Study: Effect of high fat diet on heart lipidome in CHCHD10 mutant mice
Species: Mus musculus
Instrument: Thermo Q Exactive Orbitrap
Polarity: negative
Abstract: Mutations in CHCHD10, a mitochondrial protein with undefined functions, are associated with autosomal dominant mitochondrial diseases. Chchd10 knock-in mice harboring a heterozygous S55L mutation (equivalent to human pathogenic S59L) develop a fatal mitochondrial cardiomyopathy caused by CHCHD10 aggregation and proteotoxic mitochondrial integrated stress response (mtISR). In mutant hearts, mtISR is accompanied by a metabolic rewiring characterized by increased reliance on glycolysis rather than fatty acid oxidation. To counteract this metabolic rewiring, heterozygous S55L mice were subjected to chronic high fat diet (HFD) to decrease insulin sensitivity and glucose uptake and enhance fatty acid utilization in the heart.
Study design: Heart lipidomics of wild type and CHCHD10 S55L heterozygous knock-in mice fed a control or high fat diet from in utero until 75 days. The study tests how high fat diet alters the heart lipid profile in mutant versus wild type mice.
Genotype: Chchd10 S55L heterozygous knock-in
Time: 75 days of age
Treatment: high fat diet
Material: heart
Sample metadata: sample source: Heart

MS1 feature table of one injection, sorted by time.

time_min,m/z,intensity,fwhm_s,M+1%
15.13,765.5770,1.9e5,12,48
15.13,984.4540,1.5e5,14,57
15.13,892.5311,1.1e5,14,-
15.13,938.4577,9.2e4,13,-
15.13,869.5284,8.2e4,16,47
15.13,1001.4379,8.2e4,12,-
15.13,812.4854,7.8e4,13,68
15.13,900.4898,7.4e4,13,-
15.13,1052.4414,7.2e4,14,58
15.13,778.5033,7.0e4,14,53
15.13,1007.4600,6.8e4,14,62
15.13,594.4348,6.2e4,11,54
15.13,956.4624,5.8e4,13,57
15.13,1075.4449,5.0e4,12,57
15.15,932.4406,8.7e4,14,74
15.15,764.5245,5.8e4,15,43
15.15,837.4920,5.3e4,9,51
15.17,1000.4288,5.4e4,11,-
15.17,1006.4426,5.0e4,12,-
15.19,832.5140,2.3e5,14,-
15.19,723.5210,5.1e4,13,57
15.21,758.4983,2.3e5,14,51
15.21,750.5407,1.1e5,12,43
15.21,1035.5758,6.7e4,15,73
15.23,795.5187,2.4e5,14,52
15.23,804.4810,1.0e5,12,43
15.25,1398.8108,9.5e4,12,78
15.27,886.5546,6.7e4,11,-
15.29,979.5249,1.9e5,20,-
15.29,1030.5241,1.7e5,20,78
15.29,978.5084,1.3e5,20,-
15.29,1568.0677,1.2e5,9,76
15.29,946.5216,1.1e5,17,-
15.29,812.5240,5.7e4,6,-
15.29,744.4978,5.2e4,9,-
15.29,953.5068,5.2e4,6,-
15.31,900.5763,2.2e5,14,55
15.31,901.5083,1.1e5,15,30
15.31,1098.5106,6.9e4,10,54
15.31,1092.4922,6.3e4,23,80
15.33,1566.9642,1.1e5,79,-
15.33,888.5214,5.7e4,9,-
15.35,911.5372,5.3e5,16,54
15.35,956.5183,3.4e5,15,74
15.35,784.5137,2.5e5,13,52
15.35,974.4910,1.4e5,14,54
15.35,972.4925,1.1e5,13,92
15.35,947.5228,7.5e4,10,-
15.35,967.6396,6.7e4,15,87
15.35,1040.4801,6.6e4,17,-
15.35,1109.4781,5.4e4,9,-
15.36,766.5379,3.9e5,12,57
15.36,878.5311,3.4e5,15,41
15.36,910.5213,3.2e5,13,-
15.36,823.5506,3.1e5,12,-
15.36,858.5649,2.2e5,12,38
15.36,828.4812,1.9e5,12,-
15.36,1024.5062,1.8e5,14,65
15.36,980.5268,1.3e5,19,63
15.36,206.6424,1.3e5,12,-
15.36,940.5392,1.2e5,15,69
15.36,1013.4946,8.2e4,17,84
15.36,1046.4964,7.4e4,17,-
15.36,206.8928,7.3e4,12,18
15.36,1042.4846,7.1e4,13,58
15.36,326.1876,6.9e4,95,-
15.36,870.5860,6.0e4,14,85
15.36,1017.4864,5.6e4,10,-
15.38,820.5108,1.7e5,15,57
15.38,969.4935,8.2e4,6,80
15.38,954.5059,6.5e4,20,59
15.40,952.5061,1.2e5,12,-
15.40,828.4990,9.6e4,9,-
15.40,976.4927,6.5e4,16,-
15.40,1041.4921,6.1e4,19,-
15.40,804.5185,5.5e4,10,-
15.42,760.4922,4.8e5,14,50
15.42,861.5425,2.6e5,15,-
15.42,886.5160,1.7e5,15,49
15.42,928.5291,1.2e5,22,48
15.42,1026.5102,8.4e4,15,-
15.42,774.5063,6.3e4,7,-
15.44,790.5399,1.1e5,13,38
15.44,1047.5112,8.3e4,20,-
15.44,948.5223,5.8e4,15,69
15.46,812.5480,2.7e5,12,50
15.48,1575.0722,8.2e4,8,100
15.48,836.5215,8.0e4,12,56
15.48,759.5656,6.0e4,8,-
15.48,1595.0493,5.2e4,12,84
15.50,868.5303,1.0e5,14,-
15.50,686.4767,1.0e5,11,40
15.50,844.4211,5.7e4,14,-
15.52,1527.0639,2.2e5,12,114
15.52,1492.0120,1.2e5,7,88
15.52,829.4630,1.1e5,12,-
15.52,865.4618,6.5e4,13,63
15.52,945.5660,6.1e4,8,-
15.52,886.4317,6.1e4,13,78
15.52,845.4263,6.1e4,11,-
15.54,881.4780,3.0e5,13,53
15.54,926.5918,1.7e5,13,58
15.54,909.5505,9.4e4,9,-
15.54,897.4548,6.8e4,13,-
15.56,830.4814,4.9e5,11,48
15.56,875.4601,1.6e5,12,41
15.56,803.4616,1.4e5,11,37
15.56,898.4670,1.3e5,9,43
15.56,949.4649,1.1e5,9,47
15.56,843.4797,1.0e5,11,49
15.56,943.4471,7.6e4,12,58
15.56,780.5510,7.0e4,11,37
15.58,718.4821,3.6e5,13,50
15.58,1263.7168,1.3e5,15,-
15.58,1068.6693,7.0e4,12,59
15.58,966.4532,5.4e4,8,-
15.58,831.5469,5.3e4,8,-
15.60,1165.6901,1.2e5,15,78
15.60,792.5192,1.1e5,12,42
15.60,953.5416,9.4e4,11,49
15.60,871.4484,5.6e4,11,47
15.60,848.5422,5.3e4,14,39
15.62,939.5289,1.2e5,9,-
15.62,969.5641,1.1e5,13,61
15.62,910.5594,7.1e4,18,-
15.62,749.5261,6.5e4,7,-
15.62,299.9190,5.0e4,13,-
15.64,838.5612,1.9e5,14,60
15.64,839.5055,1.3e5,11,51
15.64,832.5494,1.0e5,16,49
15.64,748.4905,6.4e4,9,60
15.66,880.5105,7.4e4,11,58
15.68,1264.7155,1.7e5,14,65
15.68,1315.7126,1.3e5,11,58
15.70,812.5236,5.9e5,12,50
15.70,1247.7241,5.3e5,11,70
15.70,634.8813,1.0e5,25,-
15.70,473.2823,5.1e4,34,-
15.72,712.4928,4.3e5,13,46
15.72,808.5143,2.3e5,15,47
15.72,860.5820,1.2e5,12,59
15.72,939.9943,1.0e5,13,-
15.72,602.4826,8.3e4,9,39
15.72,340.2029,5.7e4,28,-
15.72,1332.7038,5.5e4,12,-
15.72,1535.1044,5.4e4,12,93
15.72,1541.0466,5.1e4,9,-
15.74,931.4947,2.1e5,14,85
15.74,825.5052,1.0e5,13,33
15.74,905.4808,9.0e4,13,57
15.74,914.4570,5.6e4,13,-
15.74,265.1477,5.3e4,23,-
15.75,843.5108,3.9e5,12,39
15.75,838.5191,3.8e5,12,38
15.75,847.4862,3.3e5,12,47
15.75,898.4853,2.6e5,11,51
15.75,837.4926,1.5e5,14,-
15.75,1508.0910,1.2e5,9,73
15.75,791.4975,1.1e5,13,48
15.75,248.9217,1.0e5,21,-
15.75,892.4661,1.0e5,13,69
15.75,859.4852,7.6e4,13,-
15.75,960.4535,7.5e4,11,58
15.75,1526.0232,5.9e4,8,72
15.75,971.5781,5.2e4,11,-
15.77,902.5920,4.0e5,13,61
15.77,231.9315,2.8e5,73,-
15.77,821.5295,2.6e5,14,52
15.77,860.4968,1.5e5,13,42
15.77,820.4676,1.1e5,12,51
15.77,1530.0753,9.4e4,11,71
15.77,1539.0385,8.2e4,9,92
15.77,915.4719,7.8e4,15,56
15.77,846.4708,7.2e4,13,-
15.77,907.4385,5.2e4,7,-
15.79,873.4994,1.2e5,13,44
15.79,1517.0560,1.1e5,9,111
15.79,911.4986,1.0e5,12,48
15.79,950.5849,7.5e4,12,53
15.81,841.5224,2.8e5,8,-
15.81,795.5589,1.5e5,7,48
15.81,1011.5755,1.0e5,7,-
15.81,851.5179,9.8e4,9,36
15.81,811.4992,9.3e4,13,-
15.81,966.4670,6.6e4,12,-
15.81,753.5987,5.8e4,9,-
15.83,774.5079,2.8e5,13,-
15.83,961.5517,1.3e5,7,-
15.83,1585.1170,6.9e4,6,80
15.85,944.5636,5.6e5,9,58
15.85,1221.7469,2.9e5,12,66
15.85,890.5548,2.8e5,12,46
15.85,856.5090,1.3e5,9,53
15.85,857.5139,9.5e4,7,-
15.85,768.5402,7.7e4,7,-
15.85,816.5203,5.5e4,5,-
15.85,1074.5207,5.1e4,4,-
15.87,778.5691,1.8e5,10,46
15.87,866.5475,1.5e5,9,-
15.87,1012.5483,1.3e5,7,59
15.87,960.5364,7.7e4,7,-
15.87,928.5453,5.5e4,6,-
15.89,834.5295,2.1e5,13,60
15.89,870.5584,1.8e5,12,-
15.89,1054.5245,9.9e4,5,-
15.89,1581.0886,8.4e4,6,80
15.89,1595.0875,6.0e4,8,-
15.89,1273.7390,5.8e4,6,44
15.89,689.0058,5.0e4,10,-
15.91,1559.1031,1.8e5,10,89
15.91,806.5358,8.0e4,10,-
15.91,1568.0661,7.7e4,8,120
15.91,695.9952,7.5e4,43,-
15.91,1004.5269,6.5e4,5,-
15.93,986.5354,4.7e5,10,52
15.93,935.5346,4.5e5,28,55
15.93,736.4929,3.8e5,10,44
15.93,908.5202,2.3e5,6,36
15.93,1002.5514,1.5e5,12,-
15.93,996.4910,1.3e5,5,52
15.93,970.5193,1.2e5,3,-
15.93,982.5252,9.9e4,8,-
15.93,1048.5056,9.1e4,12,69
15.93,999.4951,8.8e4,15,-
15.93,1002.5059,8.5e4,6,-
15.95,797.5355,3.1e5,15,51
15.95,964.5417,1.3e5,22,-
15.95,810.5293,1.2e5,12,-
15.95,249.9780,1.1e5,46,-
15.95,1000.4904,1.0e5,18,-
15.95,1594.0881,8.4e4,10,-
15.95,1041.4881,7.0e4,5,-
15.97,934.5229,3.8e5,21,-
15.97,916.5711,2.0e5,12,46
15.97,1055.5377,1.5e5,9,-
15.97,1037.4943,1.2e5,23,68
15.99,847.5339,2.3e5,16,-
15.99,747.5665,1.7e5,12,-
16.01,980.5170,4.4e5,21,64
16.01,850.6702,3.7e5,13,-
16.01,902.5315,3.5e5,21,73
16.01,851.2101,2.0e5,10,49
16.01,212.8935,2.0e5,14,-
16.01,834.5665,1.3e5,16,-
16.01,212.5197,1.0e5,13,-
16.03,212.6426,4.8e5,14,-
16.03,559.4733,1.3e5,32,-
16.03,991.6391,1.2e5,20,-
16.05,851.6488,5.5e5,13,-
16.05,760.4926,2.3e5,7,18
16.05,998.4913,1.8e5,20,-
16.05,965.5432,1.2e5,8,-
16.05,849.8911,1.1e5,9,-
16.06,691.0011,2.4e5,82,-
16.06,848.5390,1.0e5,14,-
16.06,733.5041,1.0e5,9,53
16.06,850.9115,9.6e4,9,-
16.08,796.5138,1.1e5,12,-
16.08,1266.9810,9.8e4,9,-
16.08,835.5685,8.2e4,18,-
16.08,849.9336,7.5e4,8,-
16.10,814.5607,2.6e5,16,-
16.10,812.5237,2.4e5,20,-
16.10,309.1704,7.4e4,25,-
16.12,894.5475,3.8e5,14,78
16.12,1549.1157,1.3e5,9,-
16.12,1002.5490,9.7e4,6,-
16.14,1165.9882,1.8e5,191,-
16.14,860.5394,1.8e5,16,-
16.14,824.5454,7.4e4,12,-
16.16,808.5346,3.8e5,14,36
16.16,851.2230,6.0e4,5,-
16.18,799.5496,3.3e5,13,-
16.18,1544.0694,2.8e5,12,85
16.18,825.5253,1.0e5,10,31
16.18,1572.1123,9.8e4,12,-
16.18,896.5562,8.9e4,12,-
16.18,379.2678,6.2e4,23,-
16.18,1049.5086,6.1e4,5,-
16.20,893.5667,4.6e5,12,-
16.20,866.5469,2.3e5,10,-
16.20,887.5568,2.1e5,22,39
16.20,908.5201,2.0e5,10,-
16.20,1012.5495,1.3e5,9,66
16.20,236.1047,9.9e4,24,-
16.20,1006.5326,9.2e4,9,59
16.20,1038.4981,7.5e4,16,-
16.20,312.1716,6.5e4,13,-
16.20,1002.5066,5.9e4,13,-
16.20,362.8747,5.1e4,12,-
16.22,806.4960,5.7e5,10,42
16.22,1045.5255,1.5e5,8,63
16.22,823.4859,1.5e5,10,-
16.22,1221.7469,1.2e5,8,83
16.22,1570.0869,1.0e5,7,-
16.22,890.5541,8.9e4,7,53
16.22,1039.5069,8.5e4,12,52
16.22,868.4645,6.6e4,5,-
16.22,960.5370,6.6e4,9,-
16.22,822.4714,5.9e4,7,-
16.22,632.8861,5.5e4,13,-
16.22,830.5684,5.2e4,3,-
16.24,1576.0727,2.1e5,9,93
16.24,694.4819,1.3e5,10,-
16.24,961.5504,1.2e5,10,54
16.24,994.5261,1.2e5,10,67
16.24,988.5429,1.0e5,13,-
16.24,970.5199,7.7e4,13,-
16.24,695.4650,6.6e4,7,-
16.24,830.4960,6.0e4,12,-
16.24,928.5456,5.8e4,8,-
16.26,874.4825,1.1e5,10,-
16.26,801.5039,8.6e4,8,44
16.26,953.5341,7.8e4,17,-
16.26,833.5101,7.5e4,6,-
16.26,854.4763,6.9e4,7,-
16.26,294.1785,6.1e4,13,-
16.26,993.5085,5.7e4,6,-
16.28,855.4920,2.1e5,9,43
16.28,906.4887,1.5e5,8,62
16.28,900.4714,9.8e4,7,-
16.28,822.5658,9.1e4,14,-
16.28,1054.5220,8.3e4,10,-
16.28,1048.5050,8.0e4,13,-
16.28,1003.5191,7.4e4,13,-
16.28,1208.7622,6.1e4,12,-
16.28,828.4725,5.7e4,6,-
16.30,712.4925,2.1e5,14,48
16.30,922.5706,9.6e4,13,-
16.30,784.5141,7.6e4,12,47
16.30,326.1870,6.8e4,13,-
16.30,547.5067,5.9e4,9,-
16.30,868.4895,5.4e4,6,-
16.31,839.5437,1.8e5,20,-
16.31,836.5810,1.6e5,10,38
16.31,732.4976,5.1e4,7,-
16.33,789.5267,2.3e5,16,-
16.33,818.5173,2.1e5,9,42
16.33,844.5503,1.6e5,14,59
16.33,906.6161,1.5e5,12,58
16.33,767.5185,1.3e5,7,39
16.35,883.5395,6.0e5,10,56
16.35,900.5295,1.6e5,8,66
16.35,1473.0811,1.4e5,9,117
16.35,951.5267,1.1e5,9,68
16.35,945.5118,1.0e5,9,56
16.35,690.0039,9.5e4,9,50
16.35,888.6454,7.8e4,7,-
16.35,849.5361,7.6e4,7,-
16.35,1579.1467,7.5e4,5,74
16.35,1570.1166,5.6e4,6,100
16.35,1443.1049,5.5e4,7,-
16.37,832.5439,3.9e5,9,56
16.37,1553.1270,3.2e5,9,92
16.37,877.5242,2.9e5,9,-
16.37,1454.0959,9.2e4,5,-
16.37,762.5736,8.8e4,7,52
16.37,1535.1077,7.0e4,6,-
16.37,960.4807,5.9e4,6,-
16.37,1586.1076,5.3e4,6,-
16.39,1518.1209,2.4e5,7,92
16.39,805.5263,2.1e5,8,46
16.39,831.5265,2.1e5,10,-
16.39,694.9941,1.7e5,155,-
16.39,899.5155,1.2e5,7,-
16.39,895.4956,1.0e5,10,44
16.39,720.4970,1.0e5,8,-
16.39,650.9498,7.3e4,17,-
16.39,871.5342,5.6e4,7,-
16.41,1467.1221,1.2e5,8,107
16.41,716.5028,6.2e4,7,-
16.43,1559.0772,3.2e5,9,114
16.43,809.5184,2.5e5,10,-
16.43,893.4948,1.6e5,9,-
16.43,934.4564,1.5e5,7,-
16.43,634.8807,9.8e4,24,-
16.43,840.5732,7.2e4,8,-
16.45,872.4857,3.9e5,9,45
16.45,919.5047,3.0e5,9,63
16.45,810.5273,3.0e5,15,40
16.45,975.4560,1.7e5,8,75
16.45,892.4890,1.7e5,13,-
16.45,297.1523,1.1e5,21,-
16.45,986.4680,1.0e5,8,-
16.45,1566.0669,9.4e4,6,-
16.45,941.4880,9.4e4,8,-
16.47,918.4804,4.5e5,9,-
16.47,924.4981,4.4e5,9,45
16.47,980.4543,1.8e5,8,-
16.47,835.1567,1.1e5,8,-
16.47,602.8916,7.7e4,6,-
16.49,902.5162,3.3e5,9,68
16.49,339.1997,2.4e5,27,34
16.49,559.4729,1.7e5,25,-
16.49,932.5041,1.5e5,8,-
16.49,1485.2028,1.4e5,7,-
16.51,208.6346,3.3e5,9,-
16.51,1466.9716,1.6e5,32,-
16.51,936.4528,1.6e5,8,82
16.51,208.8854,1.5e5,8,-
